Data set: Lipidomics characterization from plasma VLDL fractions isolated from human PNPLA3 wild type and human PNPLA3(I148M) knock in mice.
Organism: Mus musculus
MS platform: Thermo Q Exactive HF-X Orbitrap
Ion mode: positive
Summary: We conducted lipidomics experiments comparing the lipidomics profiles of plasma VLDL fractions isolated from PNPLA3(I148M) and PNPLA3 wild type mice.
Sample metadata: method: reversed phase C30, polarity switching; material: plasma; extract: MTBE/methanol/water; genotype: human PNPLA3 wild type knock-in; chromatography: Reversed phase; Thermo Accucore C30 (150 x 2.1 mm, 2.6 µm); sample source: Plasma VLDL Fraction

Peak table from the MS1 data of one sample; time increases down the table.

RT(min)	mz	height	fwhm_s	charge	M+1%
25.40	309.1666	5.6e5	9	-	-
25.40	212.1514	5.6e5	9	-	-
25.40	368.2035	5.1e5	6	-	-
25.40	319.2238	4.8e5	17	-	-
25.40	453.2199	4.7e5	6	-	-
25.40	365.1925	4.6e5	8	-	-
25.40	409.2306	4.6e5	5	-	-
25.40	351.2138	4.6e5	11	-	-
25.40	441.2203	4.6e5	7	-	-
25.40	279.1926	4.4e5	30	-	-
25.40	264.1816	4.4e5	12	-	-
25.40	439.2411	4.2e5	6	-	-
25.40	467.2357	3.7e5	4	-	-
25.40	263.1615	3.5e5	12	-	-
25.40	219.1605	3.5e5	12	-	-
25.40	411.2101	3.4e5	5	-	-
25.40	291.1559	3.4e5	12	-	-
25.40	321.2395	3.4e5	27	-	-
25.40	205.0749	3.4e5	11	-	-
25.40	412.3182	3.2e5	11	-	-
25.40	238.1296	3.1e5	7	-	-
25.40	213.2073	3.1e5	10	-	-
25.40	278.1974	3.0e5	11	-	-
25.40	336.1774	2.9e5	9	-	-
25.40	451.2034	2.8e5	5	-	-
25.40	233.1759	2.7e5	16	-	-
25.40	391.2448	2.6e5	4	-	-
25.40	373.3073	2.6e5	10	-	-
25.40	465.2193	2.5e5	4	-	-
25.40	273.0855	2.4e5	10	-	-
25.40	469.2519	2.4e5	4	-	-
25.40	369.2246	2.4e5	11	-	-
25.40	363.2134	2.4e5	9	-	-
25.40	334.1984	2.3e5	10	-	-
25.40	355.2450	2.3e5	17	-	-
25.40	296.2077	2.1e5	20	-	-
25.40	303.2541	2.0e5	19	-	-
25.40	329.2068	1.9e5	12	-	-
25.40	278.2339	1.9e5	7	-	-
25.40	383.2151	1.8e5	11	-	-
25.40	365.2659	1.8e5	13	-	-
25.40	245.1071	1.7e5	32	-	-
25.40	379.2452	1.7e5	12	-	-
25.41	295.1876	1.1e6	27	-	-
25.41	265.2134	1.1e6	9	-	-
25.41	246.1014	9.1e5	11	-	-
25.41	210.1733	7.7e5	6	-	-
25.41	213.1709	7.2e5	24	-	-
25.41	249.1547	7.1e5	10	-	-
25.41	283.2127	5.4e5	16	-	-
25.41	247.1553	4.8e5	8	-	-
25.41	269.2334	4.6e5	10	-	-
25.41	230.1863	4.1e5	10	-	-
25.41	222.1351	4.1e5	15	-	-
25.41	352.2083	3.9e5	8	-	-
25.41	381.2360	3.8e5	7	-	-
25.41	307.1501	3.8e5	10	-	-
25.41	305.1717	3.8e5	9	-	-
25.41	250.1661	3.6e5	13	-	-
25.41	277.2022	3.3e5	15	-	-
25.41	317.2082	2.7e5	10	-	-
25.41	282.1922	2.6e5	22	-	-
25.41	437.2252	2.5e5	6	-	-
25.41	362.1928	2.3e5	7	-	-
25.41	317.2446	2.3e5	11	-	-
25.41	379.2082	2.0e5	6	-	-
25.41	225.2072	2.0e5	7	-	-
25.41	262.1659	1.7e5	21	-	-
25.43	331.2602	1.2e6	8	1	22
25.43	253.1770	9.9e5	9	-	-
25.43	261.0657	8.9e5	9	-	-
25.43	295.2240	6.3e5	18	-	-
25.43	280.0966	5.6e5	6	-	-
25.43	351.2501	4.5e5	15	-	-
25.43	345.2396	3.8e5	10	-	-
25.43	275.1171	3.5e5	5	-	-
25.43	242.1725	3.2e5	10	-	-
25.43	305.2447	2.9e5	12	-	-
25.43	322.1982	2.6e5	8	-	-
25.43	421.2304	2.4e5	5	-	-
25.43	423.2461	2.3e5	7	-	-
25.43	271.2126	2.3e5	8	-	-
25.43	257.0904	1.9e5	20	-	-
25.45	211.0927	5.3e5	14	-	-
25.45	307.2239	3.8e5	12	-	-
25.45	331.2238	3.8e5	21	-	-
25.45	309.2395	2.7e5	28	-	-
25.45	325.2344	2.5e5	30	-	-
25.45	341.2297	2.3e5	89	-	-
25.45	277.1767	2.2e5	10	-	-
25.45	257.1971	2.1e5	8	-	-
25.45	268.2130	1.9e5	9	-	-
25.45	333.2759	1.7e5	24	-	-
25.46	224.1507	8.8e5	11	-	-
25.46	362.1507	7.8e5	27	-	-
25.46	281.2334	5.7e5	15	-	-
25.46	347.2552	4.5e5	13	-	-
25.46	242.1975	4.2e5	9	-	-
25.46	301.2231	3.9e5	12	-	-
25.46	234.1347	3.6e5	12	-	-
25.46	289.1160	3.4e5	19	-	-
25.46	403.3180	3.3e5	14	-	-
25.46	216.1455	3.1e5	22	-	-
25.46	201.1711	2.8e5	25	-	-
25.46	281.2080	2.3e5	13	-	-
25.46	273.1921	2.3e5	21	-	-
25.46	283.0801	1.8e5	10	-	-
25.46	305.2334	1.7e5	16	-	-
25.47	255.1563	1.0e6	31	-	-
25.47	203.1504	9.1e5	24	-	-
25.47	215.1615	8.8e5	11	-	-
25.47	225.1459	8.8e5	12	-	-
25.47	271.1876	8.8e5	32	-	-
25.47	269.1719	7.9e5	29	-	-
25.47	398.3027	6.3e5	10	-	-
25.47	235.1917	5.9e5	17	-	-
25.47	293.2082	4.8e5	25	-	-
25.47	347.2301	4.8e5	8	-	-
25.47	229.1659	4.5e5	28	-	-
25.47	311.2187	4.1e5	25	-	-
25.47	314.1524	3.9e5	17	-	-
25.47	305.2082	3.7e5	14	-	-
25.47	259.1874	3.5e5	16	-	-
25.47	240.1822	3.2e5	25	-	-
25.47	349.2709	3.1e5	13	-	-
25.47	220.1556	2.3e5	13	-	-
25.47	203.1391	2.2e5	20	-	-
25.47	321.1781	2.1e5	12	-	-
25.47	360.1579	2.0e5	13	-	-
25.47	384.2866	1.9e5	13	-	-
25.47	377.2654	1.6e5	20	-	-
25.49	292.1514	3.7e5	13	-	-
25.49	275.1613	3.4e5	25	-	-
25.52	249.1458	6.4e5	18	-	-
25.53	335.2551	7.2e5	21	-	-
25.53	316.1507	2.6e5	14	-	-
25.53	327.2136	2.4e5	30	-	-
25.53	254.1974	2.0e5	16	-	-
25.53	225.1956	1.7e5	8	-	-
25.55	221.1761	8.7e5	23	-	-
25.55	268.1960	2.3e5	13	-	-
25.55	305.0288	1.7e5	38	-	-
25.56	226.1679	1.1e6	14	-	-
25.56	265.2386	9.9e5	21	1	16
25.58	257.1719	1.1e6	18	1	10
25.58	786.6004	2.5e5	14	-	-
25.58	359.2155	1.9e5	18	-	-
25.59	379.0135	7.1e5	5	-	-
25.59	758.5698	6.3e5	9	1	45
25.59	242.0346	6.1e5	7	-	-
25.59	253.1406	4.8e5	200	-	-
25.59	573.9003	4.0e5	6	-	-
25.59	288.1780	4.0e5	15	-	-
25.59	378.9777	2.6e5	11	-	-
25.59	782.5683	2.2e5	11	-	-
25.59	230.1612	2.0e5	17	-	-
25.59	314.1930	2.0e5	15	-	-
25.59	223.9886	1.7e5	9	-	-
25.59	248.1615	1.7e5	21	-	-
25.61	225.1841	4.5e5	14	-	-
25.61	246.1755	2.7e5	16	-	-
25.61	291.2178	2.6e5	26	-	-
25.62	274.1655	1.8e5	13	-	-
25.62	252.2264	1.7e5	21	-	-
25.64	227.1974	1.9e5	20	-	-
25.65	248.1506	4.1e5	20	-	-
25.65	301.1979	2.5e5	14	-	-
25.65	285.2032	2.2e5	24	-	-
25.65	228.0734	1.9e5	25	-	-
25.67	251.2230	1.1e6	25	-	-
25.67	287.1824	5.9e5	24	-	-
25.67	242.1613	3.9e5	41	-	-
25.67	294.1671	3.1e5	16	-	-
25.67	302.1931	3.0e5	14	-	-
25.68	214.1664	1.8e5	17	-	-
25.70	316.0016	2.5e5	24	-	-
25.70	399.2444	2.2e5	15	-	-
25.70	250.1037	2.0e5	19	-	-
25.73	248.1057	3.5e5	21	-	-
25.74	220.0697	2.4e5	16	-	-
25.77	245.0543	4.6e5	31	-	-
25.77	227.0905	3.9e5	23	-	-
25.79	351.1285	2.5e5	25	-	-
25.80	218.0714	4.9e5	20	-	-
25.80	294.1110	3.2e5	21	-	-
25.80	247.0497	2.0e5	28	-	-
25.86	296.9707	2.4e5	29	-	-
25.92	225.0655	2.1e5	43	-	-
26.04	223.0701	5.1e5	44	-	-
26.32	417.1755	1.8e5	51	-	-
